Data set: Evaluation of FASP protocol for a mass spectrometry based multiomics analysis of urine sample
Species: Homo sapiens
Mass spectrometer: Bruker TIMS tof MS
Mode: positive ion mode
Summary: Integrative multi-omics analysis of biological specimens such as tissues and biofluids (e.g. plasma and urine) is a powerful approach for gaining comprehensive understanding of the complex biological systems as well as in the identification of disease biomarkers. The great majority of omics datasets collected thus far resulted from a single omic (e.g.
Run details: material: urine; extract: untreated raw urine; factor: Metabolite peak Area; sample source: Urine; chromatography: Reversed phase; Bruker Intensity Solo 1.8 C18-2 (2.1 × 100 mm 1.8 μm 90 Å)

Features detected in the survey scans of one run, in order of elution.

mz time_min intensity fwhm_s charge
473.225 7.99 3.9e3 6 1
453.179 7.99 2.2e3 8 1
345.201 8.00 2.7e3 6 -
316.207 8.01 7.8e3 8 1
502.278 8.01 4.2e3 12 -
291.127 8.01 3.6e3 9 1
569.171 8.01 3.4e3 7 -
309.222 8.01 2.9e3 9 -
273.163 8.02 4.8e3 8 1
393.142 8.02 2.1e3 10 1
344.238 8.02 1.8e3 6 -
428.150 8.02 1.8e3 8 -
287.142 8.03 7.3e3 11 -
423.158 8.03 2.1e3 8 -
262.234 8.04 5.8e3 5 1
347.180 8.04 3.3e3 6 1
311.135 8.04 2.9e3 3 1
293.098 8.04 2.7e3 9 1
257.146 8.04 2.6e3 7 -
153.089 8.04 2.5e3 7 -
329.118 8.05 4.7e3 7 -
203.067 8.05 2.5e3 7 -
379.097 8.05 2.4e3 7 -
351.100 8.06 3.1e3 7 -
245.089 8.06 2.3e3 5 -
411.193 8.06 2.0e3 7 -
449.101 8.07 7.1e3 8 1
407.162 8.07 2.3e3 7 1
260.090 8.07 2.3e3 11 -
357.110 8.07 2.1e3 7 -
237.145 8.07 2.1e3 11 -
262.104 8.07 2.0e3 6 -
314.137 8.07 1.9e3 6 -
385.180 8.08 4.9e3 7 1
191.140 8.08 4.7e3 6 -
350.155 8.08 4.2e3 6 1
278.101 8.08 2.1e3 11 -
389.211 8.08 2.0e3 7 -
279.128 8.08 2.0e3 7 -
192.099 8.08 1.9e3 9 -
209.150 8.09 3.6e3 7 -
412.184 8.09 2.6e3 5 1
232.097 8.09 1.9e3 11 -
289.033 8.11 8.6e3 8 -
372.233 8.11 6.0e3 7 1
381.112 8.11 2.7e3 10 -
306.166 8.11 2.3e3 6 -
327.100 8.11 2.3e3 7 -
523.246 8.12 5.4e3 10 1
234.203 8.12 5.0e3 5 -
231.060 8.12 2.7e3 8 1
455.148 8.12 2.6e3 9 -
426.199 8.12 2.4e3 6 1
273.072 8.12 4.6e3 7 -
432.341 8.12 4.2e3 5 1
229.013 8.12 3.7e3 7 1
305.181 8.12 3.4e3 6 1
385.107 8.14 3.9e3 8 1
311.015 8.14 2.9e3 8 1
242.135 8.14 2.4e3 8 -
115.037 8.14 2.0e3 7 -
147.074 8.14 6.3e3 8 -
130.048 8.14 6.2e3 9 -
293.142 8.14 5.7e3 7 1
387.157 8.14 5.1e3 8 -
288.080 8.14 4.7e3 7 -
358.254 8.14 4.1e3 9 1
193.083 8.14 3.9e3 9 -
254.135 8.14 2.9e3 7 -
260.165 8.14 2.6e3 6 -
46.065 8.14 2.5e3 16 -
297.086 8.14 2.4e3 12 -
447.191 8.14 2.1e3 12 -
305.108 8.14 2.0e3 7 -
233.089 8.14 1.7e3 8 -
129.064 8.15 5.0e3 9 -
171.135 8.15 4.7e3 8 -
207.099 8.15 3.7e3 10 -
189.146 8.15 2.7e3 6 -
430.325 8.15 2.0e3 8 -
483.140 8.16 8.3e3 7 1
285.129 8.16 7.7e3 5 1
249.109 8.16 6.0e3 8 -
369.146 8.16 5.2e3 8 -
475.240 8.16 5.0e3 6 1
347.165 8.16 3.9e3 8 1
329.154 8.16 3.1e3 7 1
473.192 8.16 2.5e3 9 1
337.084 8.16 2.4e3 10 -
391.094 8.16 2.1e3 8 1
225.120 8.16 1.8e3 8 -
399.087 8.16 1.7e3 3 -
221.125 8.16 1.7e3 6 -
153.125 8.17 3.8e3 8 -
229.140 8.17 3.4e3 7 -
163.073 8.17 3.1e3 8 -
268.133 8.17 3.1e3 7 -
450.225 8.17 2.9e3 5 1
413.210 8.17 2.0e3 6 -
69.032 8.17 2.0e3 8 -
